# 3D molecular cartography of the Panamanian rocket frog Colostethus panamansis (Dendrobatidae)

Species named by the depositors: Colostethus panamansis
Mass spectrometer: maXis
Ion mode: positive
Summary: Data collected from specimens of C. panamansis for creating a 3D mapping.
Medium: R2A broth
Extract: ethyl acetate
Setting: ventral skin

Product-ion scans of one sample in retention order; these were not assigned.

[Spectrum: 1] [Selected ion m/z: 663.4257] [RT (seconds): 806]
327.0864 -> 2
343.1697 -> 1
363.1637 -> 2
383.1388 -> 10
384.1478 -> 3
439.1370 -> 2
439.2016 -> 44
440.2032 -> 10
441.1985 -> 1
495.2640 -> 100
496.2669 -> 33
496.3391 -> 1
497.2719 -> 6
551.3272 -> 62
552.3294 -> 24
553.3243 -> 3
607.3899 -> 37
608.3930 -> 14
609.3985 -> 3
//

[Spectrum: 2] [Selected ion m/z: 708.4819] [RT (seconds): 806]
147.0441 -> 2
163.1417 -> 2
179.1042 -> 2
264.2020 -> 2
269.1194 -> 2
283.1192 -> 2
305.0972 -> 2
350.2563 -> 2
356.0602 -> 2
356.0952 -> 2
383.1382 -> 6
385.1561 -> 2
395.2416 -> 2
439.1973 -> 17
440.2085 -> 5
441.1988 -> 3
491.1788 -> 2
495.2639 -> 90
496.2671 -> 21
497.2639 -> 6
551.3252 -> 100
552.3292 -> 29
552.3958 -> 2
553.3248 -> 2
588.5722 -> 2
598.2971 -> 2
607.3899 -> 94
608.3925 -> 38
609.3954 -> 4
610.4066 -> 2
663.4503 -> 67
664.4587 -> 20
665.4523 -> 8
666.4507 -> 3
687.4545 -> 4
705.4767 -> 2
//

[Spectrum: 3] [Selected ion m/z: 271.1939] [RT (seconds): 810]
97.0651 -> 2
98.0587 -> 12
99.0623 -> 4
109.0656 -> 3
122.1026 -> 3
124.0755 -> 3
126.0940 -> 6
133.0952 -> 3
140.1076 -> 11
141.0922 -> 3
141.1124 -> 3
148.0846 -> 3
149.0679 -> 3
150.0904 -> 6
161.0910 -> 2
167.1174 -> 26
168.1005 -> 44
169.0919 -> 5
174.0992 -> 2
179.1154 -> 6
180.1203 -> 3
181.0872 -> 4
202.1422 -> 2
203.1295 -> 2
207.1483 -> 32
208.1543 -> 2
212.1262 -> 2
224.1333 -> 6
225.1577 -> 100
226.1031 -> 2
226.1434 -> 17
227.1382 -> 2
229.1413 -> 2
230.1364 -> 2
//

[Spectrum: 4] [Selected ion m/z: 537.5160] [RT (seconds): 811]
110.0317 -> 8
111.0797 -> 8
123.0406 -> 8
139.0737 -> 6
177.0863 -> 6
201.1321 -> 6
221.0830 -> 6
222.0778 -> 6
247.1434 -> 7
280.1988 -> 6
281.2885 -> 18
282.2781 -> 100
283.1824 -> 6
283.2818 -> 25
296.2919 -> 6
299.3043 -> 14
306.1309 -> 9
311.1910 -> 6
329.1447 -> 7
355.1411 -> 7
366.1882 -> 7
385.2672 -> 6
401.3395 -> 5
404.2608 -> 9
410.2797 -> 6
419.2097 -> 7
445.2925 -> 6
447.2032 -> 5
467.2558 -> 6
500.3871 -> 7
535.3342 -> 6
//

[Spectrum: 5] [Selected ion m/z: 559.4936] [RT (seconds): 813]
111.0803 -> 78
121.1004 -> 90
125.0202 -> 77
137.0568 -> 60
145.0631 -> 72
149.1252 -> 71
175.0933 -> 59
189.0470 -> 78
210.9957 -> 64
223.0622 -> 100
224.1212 -> 73
239.1213 -> 64
270.1459 -> 92
279.1629 -> 97
289.1887 -> 59
293.1734 -> 89
296.1627 -> 67
317.0620 -> 64
325.1495 -> 83
341.0164 -> 62
377.2075 -> 69
401.1363 -> 64
418.9863 -> 59
423.2318 -> 68
441.2950 -> 94
443.2115 -> 70
473.2734 -> 70
504.4506 -> 60
516.9612 -> 61
//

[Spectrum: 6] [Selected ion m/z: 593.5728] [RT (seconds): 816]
115.0840 -> 2
123.0429 -> 3
128.1067 -> 2
163.1452 -> 3
167.1052 -> 3
167.1683 -> 2
180.1720 -> 2
201.1280 -> 3
210.1549 -> 2
218.0954 -> 3
219.1813 -> 2
226.1817 -> 2
269.1856 -> 2
281.2941 -> 2
292.1129 -> 3
301.3004 -> 2
309.3268 -> 13
310.3111 -> 100
311.3144 -> 9
327.1574 -> 2
327.3367 -> 19
328.3407 -> 2
329.3409 -> 3
335.2512 -> 3
338.3394 -> 3
339.1250 -> 2
343.1469 -> 3
389.2264 -> 2
405.1924 -> 2
409.2047 -> 2
415.3165 -> 2
435.3181 -> 2
517.2512 -> 2
520.1732 -> 2
570.2988 -> 2
591.5064 -> 2
//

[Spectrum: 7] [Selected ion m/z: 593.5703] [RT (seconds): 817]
111.1156 -> 4
126.0923 -> 3
131.0045 -> 3
138.9051 -> 3
182.1505 -> 3
204.0363 -> 3
211.0950 -> 3
227.1744 -> 4
230.1523 -> 3
237.1073 -> 3
239.1208 -> 3
255.2207 -> 4
261.1318 -> 3
272.1069 -> 3
306.2125 -> 3
309.2655 -> 3
309.3247 -> 15
310.3093 -> 100
311.0379 -> 3
311.3150 -> 25
312.9735 -> 3
319.0996 -> 3
327.3301 -> 25
328.3412 -> 3
338.1554 -> 4
355.3727 -> 3
376.3195 -> 4
381.1875 -> 4
385.1749 -> 4
419.1846 -> 3
419.2744 -> 3
421.2613 -> 2
426.0842 -> 3
475.2139 -> 3
529.1717 -> 3
591.3688 -> 3
//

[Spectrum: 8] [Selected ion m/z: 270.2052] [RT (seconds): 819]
98.0587 -> 5
99.0594 -> 3
112.0764 -> 5
122.0737 -> 6
123.0871 -> 3
126.0923 -> 7
139.0707 -> 7
140.1054 -> 15
141.1118 -> 2
150.0891 -> 3
159.1146 -> 2
162.0978 -> 6
167.1168 -> 24
168.1009 -> 36
168.1440 -> 4
169.0905 -> 5
169.1071 -> 12
171.1405 -> 3
174.1214 -> 3
178.1222 -> 3
179.1169 -> 6
193.1423 -> 3
195.0854 -> 3
196.1323 -> 4
207.1486 -> 26
208.1519 -> 6
224.1279 -> 3
224.2543 -> 3
224.9232 -> 2
225.1171 -> 2
225.1600 -> 100
225.2201 -> 3
226.1463 -> 26
227.1436 -> 2
237.1843 -> 2
//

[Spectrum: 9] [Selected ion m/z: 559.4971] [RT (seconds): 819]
130.1620 -> 69
138.0617 -> 46
139.0709 -> 37
157.0225 -> 44
173.0771 -> 43
177.0537 -> 59
183.0594 -> 37
193.0777 -> 52
197.1836 -> 42
209.1156 -> 36
214.1577 -> 35
215.1733 -> 37
225.0389 -> 36
235.0417 -> 67
239.1230 -> 48
265.0776 -> 39
269.1324 -> 100
271.9863 -> 39
322.3023 -> 43
333.1269 -> 37
355.1789 -> 38
358.0725 -> 37
379.2064 -> 35
413.1782 -> 50
451.1721 -> 48
473.2912 -> 47
498.9909 -> 45
500.3112 -> 42
517.5187 -> 44
557.4313 -> 67
557.5027 -> 59
//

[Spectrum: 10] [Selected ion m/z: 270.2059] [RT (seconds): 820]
97.0670 -> 3
98.0609 -> 19
99.0641 -> 4
114.0892 -> 3
115.9638 -> 3
123.0822 -> 7
126.0907 -> 5
140.1066 -> 18
141.1159 -> 4
146.0625 -> 3
167.1176 -> 25
168.0711 -> 3
168.1025 -> 51
169.0848 -> 3
169.1040 -> 9
170.0890 -> 3
179.1161 -> 7
180.1123 -> 4
183.0605 -> 3
197.1329 -> 7
207.1486 -> 27
208.1302 -> 4
208.1533 -> 4
215.1401 -> 4
223.1404 -> 3
224.1246 -> 9
225.1595 -> 100
226.1438 -> 21
230.1358 -> 3
//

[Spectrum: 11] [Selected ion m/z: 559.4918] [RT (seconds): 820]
211.0929 -> 93
219.1848 -> 79
237.0223 -> 88
240.0754 -> 76
251.1591 -> 75
311.1074 -> 79
319.2200 -> 82
327.9502 -> 82
341.1535 -> 75
369.1937 -> 82
370.9845 -> 77
382.1704 -> 96
385.2372 -> 79
459.2956 -> 89
501.3233 -> 92
503.3021 -> 75
557.4167 -> 94
557.4878 -> 100
//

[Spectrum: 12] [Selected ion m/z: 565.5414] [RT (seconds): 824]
96.9202 -> 4
113.0726 -> 6
137.0928 -> 5
173.0807 -> 3
201.0979 -> 3
211.0898 -> 4
214.9863 -> 4
247.0950 -> 4
267.1302 -> 5
281.2956 -> 11
282.2788 -> 100
283.2778 -> 11
284.2809 -> 9
293.2403 -> 3
299.2531 -> 4
299.3027 -> 21
301.1523 -> 5
309.3247 -> 23
310.3117 -> 89
311.3119 -> 23
312.1996 -> 5
327.3344 -> 10
328.3050 -> 3
379.1779 -> 5
389.2539 -> 3
441.1967 -> 4
448.3537 -> 3
504.4069 -> 3
563.3860 -> 4
563.4116 -> 4
//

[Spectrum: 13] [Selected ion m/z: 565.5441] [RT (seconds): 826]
97.0666 -> 6
137.0593 -> 10
165.0621 -> 6
176.0683 -> 9
180.0465 -> 6
235.1284 -> 12
244.9378 -> 7
261.1534 -> 6
279.1245 -> 5
281.0991 -> 5
281.2940 -> 21
282.2780 -> 75
283.2796 -> 22
284.2808 -> 8
285.1221 -> 6
299.3140 -> 11
300.3089 -> 14
303.0676 -> 6
305.1532 -> 5
309.3186 -> 33
310.3122 -> 100
311.3141 -> 37
312.3056 -> 5
319.1733 -> 6
323.1443 -> 6
327.3323 -> 6
352.1402 -> 8
413.2918 -> 7
445.3916 -> 5
455.3777 -> 6
463.3593 -> 8
473.4334 -> 8
495.1971 -> 7
528.2796 -> 8
563.3669 -> 6
563.5297 -> 6
//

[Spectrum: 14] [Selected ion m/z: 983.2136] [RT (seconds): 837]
167.0569 -> 9
221.0828 -> 7
223.0621 -> 19
224.0628 -> 8
225.0362 -> 9
226.0413 -> 6
239.0894 -> 6
281.0490 -> 6
282.0445 -> 5
285.0088 -> 14
286.0032 -> 5
297.0804 -> 18
298.0825 -> 10
299.0596 -> 42
300.0625 -> 9
303.0200 -> 9
341.0187 -> 5
355.0680 -> 100
356.0669 -> 29
357.0672 -> 36
358.0688 -> 5
359.0255 -> 27
360.0317 -> 19
361.0199 -> 7
371.0995 -> 46
372.1078 -> 15
373.0991 -> 21
374.0949 -> 11
417.0431 -> 5
429.0885 -> 22
430.0888 -> 14
431.0915 -> 5
445.1165 -> 13
446.1111 -> 7
447.1213 -> 8
504.1194 -> 5
//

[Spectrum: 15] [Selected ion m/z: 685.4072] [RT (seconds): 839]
99.0800 -> 66
123.0455 -> 43
123.1176 -> 39
137.0321 -> 40
156.0773 -> 38
181.0918 -> 46
184.0268 -> 35
209.0661 -> 100
211.0921 -> 38
227.0208 -> 71
239.0961 -> 37
249.1437 -> 37
267.0013 -> 40
277.0639 -> 55
299.0702 -> 34
303.0167 -> 33
309.1789 -> 39
319.2156 -> 36
326.1831 -> 35
340.1842 -> 34
343.2382 -> 33
345.1833 -> 39
348.1481 -> 33
351.2124 -> 38
355.0673 -> 40
429.0720 -> 41
437.2603 -> 40
438.2134 -> 36
477.2269 -> 36
512.1472 -> 46
541.3208 -> 41
552.3279 -> 42
565.4602 -> 38
629.5651 -> 34
682.2950 -> 47
682.4606 -> 43
//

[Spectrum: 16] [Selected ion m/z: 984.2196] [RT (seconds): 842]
207.0327 -> 7
223.0590 -> 8
225.0452 -> 15
226.0433 -> 6
281.0487 -> 10
285.0099 -> 18
297.0842 -> 38
298.0887 -> 5
299.0603 -> 90
300.0648 -> 15
301.0560 -> 13
303.0241 -> 6
341.0180 -> 7
355.0700 -> 100
356.0715 -> 48
357.0686 -> 22
358.0670 -> 9
359.0245 -> 52
360.0280 -> 7
361.0298 -> 10
362.0254 -> 5
371.0974 -> 60
372.1035 -> 31
373.0937 -> 14
374.0842 -> 7
375.0691 -> 5
415.0372 -> 7
417.0405 -> 5
429.0811 -> 19
430.0898 -> 16
431.0821 -> 12
445.1162 -> 15
446.1274 -> 12
447.1336 -> 10
520.1441 -> 5
982.3822 -> 6
//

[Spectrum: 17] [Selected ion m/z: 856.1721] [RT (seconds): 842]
167.0577 -> 16
168.0529 -> 13
210.2637 -> 12
223.0675 -> 38
225.0650 -> 13
268.9785 -> 14
283.0451 -> 17
285.0147 -> 15
286.0256 -> 15
287.0095 -> 22
297.0778 -> 13
299.0597 -> 58
300.0635 -> 45
301.0594 -> 16
344.9692 -> 11
355.0712 -> 68
356.0711 -> 39
357.0692 -> 100
358.0643 -> 44
359.0291 -> 53
359.0714 -> 11
360.0566 -> 13
361.0261 -> 63
362.0211 -> 24
371.0998 -> 32
372.1072 -> 16
373.0959 -> 39
374.1196 -> 25
421.1750 -> 14
429.0963 -> 22
431.0903 -> 16
447.1221 -> 12
493.2215 -> 12
551.3532 -> 12
553.4091 -> 11
853.5626 -> 12
//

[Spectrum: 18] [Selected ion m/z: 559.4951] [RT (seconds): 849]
122.1143 -> 10
124.0501 -> 6
148.9792 -> 10
158.9646 -> 7
163.0734 -> 8
175.0329 -> 9
177.0651 -> 7
181.0638 -> 7
194.0587 -> 15
196.8625 -> 6
205.0480 -> 7
210.0742 -> 8
237.1138 -> 8
274.0774 -> 7
279.1405 -> 7
295.1571 -> 7
299.0855 -> 9
311.1387 -> 8
316.1471 -> 7
328.0877 -> 7
331.2575 -> 7
352.0095 -> 7
365.9803 -> 8
393.2372 -> 6
417.3566 -> 7
434.2558 -> 7
441.1709 -> 9
478.2088 -> 7
483.8723 -> 7
491.1900 -> 8
499.0325 -> 6
500.3889 -> 7
525.2389 -> 8
529.5363 -> 7
552.2463 -> 7
557.4405 -> 100
//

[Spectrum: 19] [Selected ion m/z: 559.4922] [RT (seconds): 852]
123.0408 -> 28
132.9808 -> 23
162.0476 -> 31
162.9956 -> 42
175.0397 -> 33
189.0480 -> 28
198.8629 -> 50
204.1526 -> 30
209.1138 -> 23
215.0209 -> 39
216.9167 -> 45
224.9772 -> 37
235.0042 -> 26
251.0415 -> 37
258.8133 -> 24
284.9167 -> 28
285.0062 -> 43
295.1608 -> 31
297.1535 -> 36
298.0619 -> 29
303.0690 -> 24
309.1700 -> 23
311.1422 -> 38
314.1448 -> 30
383.2039 -> 44
410.1568 -> 25
423.1341 -> 23
428.2442 -> 25
428.3278 -> 28
472.0097 -> 34
488.9898 -> 26
503.0162 -> 28
515.3223 -> 40
543.4772 -> 29
557.4377 -> 100
557.4968 -> 42
//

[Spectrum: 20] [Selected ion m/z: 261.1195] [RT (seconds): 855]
124.0712 -> 100
134.0700 -> 93
136.0809 -> 79
137.0930 -> 86
159.0593 -> 94
162.0976 -> 76
185.1349 -> 71
186.0454 -> 83
202.0991 -> 99
205.0468 -> 67
218.1392 -> 73
219.1652 -> 95
//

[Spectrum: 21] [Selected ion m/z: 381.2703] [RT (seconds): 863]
112.0766 -> 30
126.0893 -> 37
127.0923 -> 11
149.9640 -> 8
150.0653 -> 10
157.1339 -> 15
161.9861 -> 7
166.0839 -> 11
178.0858 -> 25
178.1227 -> 11
180.0884 -> 7
182.1178 -> 11
201.1120 -> 7
206.0934 -> 9
225.1574 -> 12
228.9093 -> 7
234.1148 -> 45
235.1407 -> 20
236.1428 -> 8
248.9187 -> 10
262.1084 -> 7
279.1705 -> 30
282.9637 -> 8
291.1692 -> 100
292.1755 -> 12
293.1675 -> 9
300.1011 -> 7
308.2355 -> 22
318.2236 -> 11
322.2068 -> 9
336.2250 -> 56
336.2967 -> 8
337.2270 -> 21
339.6903 -> 9
353.1699 -> 7
361.1750 -> 9
//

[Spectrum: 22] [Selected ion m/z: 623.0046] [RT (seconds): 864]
125.9907 -> 7
267.9449 -> 6
269.9391 -> 5
290.9284 -> 10
291.9329 -> 7
331.9562 -> 15
333.9494 -> 6
351.9608 -> 15
352.9429 -> 6
373.9645 -> 5
391.9672 -> 6
393.9676 -> 20
413.9732 -> 14
415.9726 -> 22
435.9778 -> 7
455.9876 -> 29
457.9838 -> 10
475.9970 -> 24
477.9866 -> 53
540.0054 -> 100
541.0070 -> 15
558.0121 -> 35
602.0223 -> 5
//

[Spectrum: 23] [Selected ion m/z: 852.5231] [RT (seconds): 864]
95.0831 -> 2
109.0996 -> 1
122.0606 -> 2
123.1166 -> 2
140.0651 -> 2
152.0701 -> 4
188.0909 -> 11
191.0266 -> 1
202.0272 -> 2
206.1009 -> 6
219.2083 -> 1
220.0365 -> 12
220.0753 -> 2
237.2223 -> 3
239.2372 -> 4
250.9421 -> 2
268.0620 -> 2
286.0661 -> 2
304.0736 -> 3
311.2612 -> 2
376.9606 -> 1
393.0342 -> 1
547.4669 -> 8
548.4769 -> 8
549.3964 -> 2
549.4857 -> 100
550.4414 -> 3
550.4894 -> 33
551.4965 -> 10
557.0645 -> 1
617.7822 -> 1
768.5023 -> 3
769.5238 -> 2
816.5364 -> 4
817.5406 -> 2
834.5530 -> 2
//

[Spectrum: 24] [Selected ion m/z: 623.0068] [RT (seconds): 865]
287.9455 -> 6
289.9456 -> 5
290.9225 -> 5
331.9554 -> 8
351.9606 -> 14
393.9720 -> 20
395.9616 -> 5
413.9763 -> 21
414.9725 -> 5
415.9706 -> 14
416.9595 -> 7
455.9923 -> 19
457.9805 -> 5
475.9958 -> 15
477.9860 -> 40
478.9925 -> 7
540.0058 -> 100
541.0096 -> 13
558.0170 -> 29
//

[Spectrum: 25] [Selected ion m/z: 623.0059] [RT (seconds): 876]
267.9392 -> 4
274.9323 -> 6
287.9438 -> 6
289.9409 -> 10
290.9305 -> 4
291.9376 -> 5
311.9437 -> 5
331.9526 -> 20
351.9628 -> 10
353.9565 -> 6
393.9694 -> 27
395.9650 -> 5
413.9760 -> 17
415.9730 -> 16
455.9858 -> 30
456.9898 -> 5
457.9818 -> 4
475.9925 -> 22
477.9890 -> 42
478.9917 -> 6
493.9990 -> 4
540.0056 -> 100
541.0049 -> 15
558.0148 -> 39
602.0264 -> 4
//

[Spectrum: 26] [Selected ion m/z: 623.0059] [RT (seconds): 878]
125.9902 -> 4
245.9379 -> 4
267.9391 -> 5
289.9431 -> 10
291.9379 -> 5
311.9483 -> 4
331.9525 -> 9
351.9577 -> 9
352.9420 -> 5
353.9534 -> 4
373.9611 -> 5
393.9691 -> 25
411.9850 -> 4
413.9754 -> 16
415.9742 -> 13
455.9888 -> 18
456.9911 -> 4
457.9810 -> 7
475.9924 -> 26
476.9955 -> 4
477.9896 -> 42
478.9900 -> 6
540.0052 -> 100
541.0116 -> 12
558.0185 -> 25
//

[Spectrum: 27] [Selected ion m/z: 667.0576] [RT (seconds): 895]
273.0735 -> 5
290.2142 -> 5
293.0490 -> 5
351.9727 -> 5
382.6724 -> 5
382.9787 -> 7
384.9771 -> 6
394.7589 -> 7
401.2033 -> 5
424.1221 -> 5
439.6609 -> 5
454.8858 -> 6
468.2964 -> 5
500.7850 -> 5
509.0186 -> 5
513.1411 -> 8
516.0264 -> 5
517.7640 -> 5
536.1949 -> 6
540.0128 -> 12
554.1956 -> 6
559.0114 -> 6
573.5991 -> 5
576.9263 -> 6
581.2248 -> 5
582.6788 -> 5
586.9713 -> 5
602.0115 -> 5
621.9541 -> 6
622.0313 -> 100
623.0342 -> 19
651.9990 -> 6
//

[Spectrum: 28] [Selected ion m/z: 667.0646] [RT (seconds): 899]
139.0029 -> 4
209.1037 -> 3
241.0188 -> 3
271.2374 -> 3
276.0186 -> 4
303.0291 -> 3
309.9056 -> 4
335.9382 -> 4
383.1203 -> 4
384.1535 -> 4
384.8673 -> 4
408.0320 -> 4
415.9794 -> 3
447.8366 -> 5
461.1933 -> 5
477.9804 -> 4
485.2479 -> 5
486.2781 -> 4
493.9496 -> 4
495.1129 -> 4
509.8225 -> 3
528.0386 -> 4
534.9312 -> 3
540.0078 -> 13
542.4973 -> 3
546.6479 -> 4
548.7136 -> 4
550.8276 -> 3
561.6615 -> 3
564.8853 -> 3
602.0352 -> 4
615.5829 -> 4
615.7822 -> 3
622.0313 -> 100
623.0358 -> 14
624.2592 -> 4
//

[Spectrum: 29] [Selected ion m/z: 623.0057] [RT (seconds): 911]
269.9348 -> 4
289.9395 -> 6
290.9280 -> 5
331.9510 -> 11
351.9571 -> 7
352.9510 -> 4
353.9543 -> 4
373.9644 -> 4
393.9703 -> 21
413.9776 -> 12
415.9728 -> 14
455.9856 -> 25
457.9775 -> 6
475.9932 -> 24
477.9876 -> 37
540.0055 -> 100
541.0065 -> 12
558.0164 -> 32
//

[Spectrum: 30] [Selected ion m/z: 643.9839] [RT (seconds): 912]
168.9287 -> 50
184.1924 -> 42
193.0514 -> 56
248.9766 -> 35
249.8931 -> 36
284.8886 -> 39
312.9239 -> 42
322.1668 -> 40
328.0134 -> 37
328.8041 -> 48
332.8037 -> 34
347.9130 -> 33
360.1910 -> 42
387.8699 -> 41
415.7319 -> 38
430.8756 -> 33
452.8131 -> 46
472.7162 -> 41
485.2820 -> 44
519.0784 -> 44
528.3163 -> 37
532.9675 -> 52
538.8065 -> 34
546.7876 -> 42
572.9421 -> 35
598.2717 -> 42
601.9744 -> 39
602.0176 -> 100
//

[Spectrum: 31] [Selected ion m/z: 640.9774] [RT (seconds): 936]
120.0828 -> 41
141.0106 -> 43
225.8848 -> 38
293.9355 -> 47
294.9400 -> 47
349.1021 -> 57
377.7214 -> 57
389.7830 -> 39
417.7751 -> 38
462.0389 -> 49
481.1859 -> 67
481.5822 -> 52
501.8431 -> 51
507.8377 -> 44
529.7302 -> 41
543.7417 -> 42
559.3740 -> 46
560.7528 -> 41
602.0352 -> 100
602.0862 -> 44
604.0186 -> 39
//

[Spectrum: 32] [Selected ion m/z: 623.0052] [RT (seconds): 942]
269.9369 -> 5
289.9405 -> 6
329.9557 -> 5
331.9520 -> 13
333.9506 -> 4
351.9599 -> 11
353.9548 -> 5
373.9629 -> 5
391.9719 -> 4
393.9704 -> 23
413.9746 -> 17
415.9721 -> 12
455.9884 -> 20
457.9850 -> 7
475.9940 -> 25
477.9902 -> 33
540.0043 -> 100
541.0065 -> 11
558.0152 -> 33
559.0229 -> 5
//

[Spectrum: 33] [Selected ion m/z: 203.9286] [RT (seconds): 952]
109.0648 -> 21
123.0836 -> 19
125.0900 -> 18
132.9145 -> 18
145.9181 -> 15
149.9087 -> 18
164.9466 -> 14
166.9434 -> 14
167.9160 -> 70
168.9243 -> 44
168.9812 -> 16
170.9147 -> 17
174.9841 -> 16
177.9149 -> 24
184.9754 -> 14
185.9280 -> 100
186.0426 -> 18
186.9530 -> 20
201.9432 -> 17
//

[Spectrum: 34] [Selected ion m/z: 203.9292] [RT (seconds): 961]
100.9159 -> 21
116.0621 -> 26
120.9636 -> 14
128.9837 -> 16
137.0840 -> 18
148.9357 -> 27
149.9057 -> 27
150.9758 -> 21
156.1807 -> 23
166.9449 -> 26
167.9148 -> 100
167.9370 -> 23
167.9650 -> 15
175.0032 -> 14
178.9100 -> 16
182.9818 -> 23
185.9239 -> 77
186.9332 -> 83
187.9346 -> 15
199.0676 -> 18
//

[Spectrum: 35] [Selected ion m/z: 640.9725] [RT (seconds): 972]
367.8626 -> 20
373.9734 -> 19
416.8029 -> 34
429.0016 -> 26
462.0234 -> 20
492.9206 -> 27
556.6941 -> 19
556.8099 -> 19
574.0317 -> 23
602.0171 -> 100
604.0355 -> 28
//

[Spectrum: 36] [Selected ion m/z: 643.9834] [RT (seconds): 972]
175.0278 -> 35
273.0701 -> 32
378.1426 -> 31
418.8824 -> 28
426.7771 -> 44
434.7970 -> 32
455.3780 -> 34
457.8029 -> 42
459.0055 -> 43
478.9860 -> 29
515.7125 -> 36
519.0197 -> 34
524.9518 -> 34
602.0154 -> 100
603.0170 -> 48
//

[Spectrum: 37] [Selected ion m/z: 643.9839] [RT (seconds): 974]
193.0975 -> 39
217.1257 -> 42
263.7912 -> 35
382.9647 -> 30
412.9143 -> 34
420.6512 -> 30
442.5378 -> 41
449.9119 -> 49
451.6527 -> 39
455.7559 -> 37
504.9509 -> 44
510.7217 -> 30
512.3096 -> 50
515.7648 -> 37
541.0145 -> 30
542.0065 -> 36
543.8381 -> 32
598.6780 -> 32
598.7961 -> 40
602.0179 -> 100
603.0365 -> 63
607.8053 -> 32
//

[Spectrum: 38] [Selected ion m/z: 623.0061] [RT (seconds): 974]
269.9364 -> 5
287.9493 -> 5
289.9420 -> 8
290.9280 -> 5
331.9537 -> 12
351.9594 -> 6
353.9564 -> 5
393.9696 -> 24
395.9650 -> 5
413.9767 -> 12
415.9725 -> 14
455.9872 -> 17
457.9826 -> 5
475.9955 -> 21
477.9893 -> 36
478.9841 -> 5
540.0061 -> 100
541.0070 -> 11
558.0171 -> 30
//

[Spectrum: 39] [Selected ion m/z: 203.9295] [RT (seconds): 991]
113.0564 -> 12
113.9599 -> 12
133.9276 -> 17
149.9011 -> 17
150.0622 -> 18
159.1020 -> 14
166.9454 -> 16
167.9166 -> 100
168.9215 -> 49
168.9444 -> 14
169.9157 -> 12
182.9013 -> 13
182.9599 -> 21
184.9085 -> 13
184.9575 -> 45
185.9282 -> 31
186.0488 -> 16
186.9339 -> 26
//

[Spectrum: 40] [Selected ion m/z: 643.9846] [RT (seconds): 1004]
440.3081 -> 47
451.3207 -> 51
451.3717 -> 40
500.7703 -> 46
517.9965 -> 58
518.5114 -> 43
526.7600 -> 43
542.6053 -> 42
546.1531 -> 53
595.8270 -> 42
602.0098 -> 100
602.0400 -> 97
//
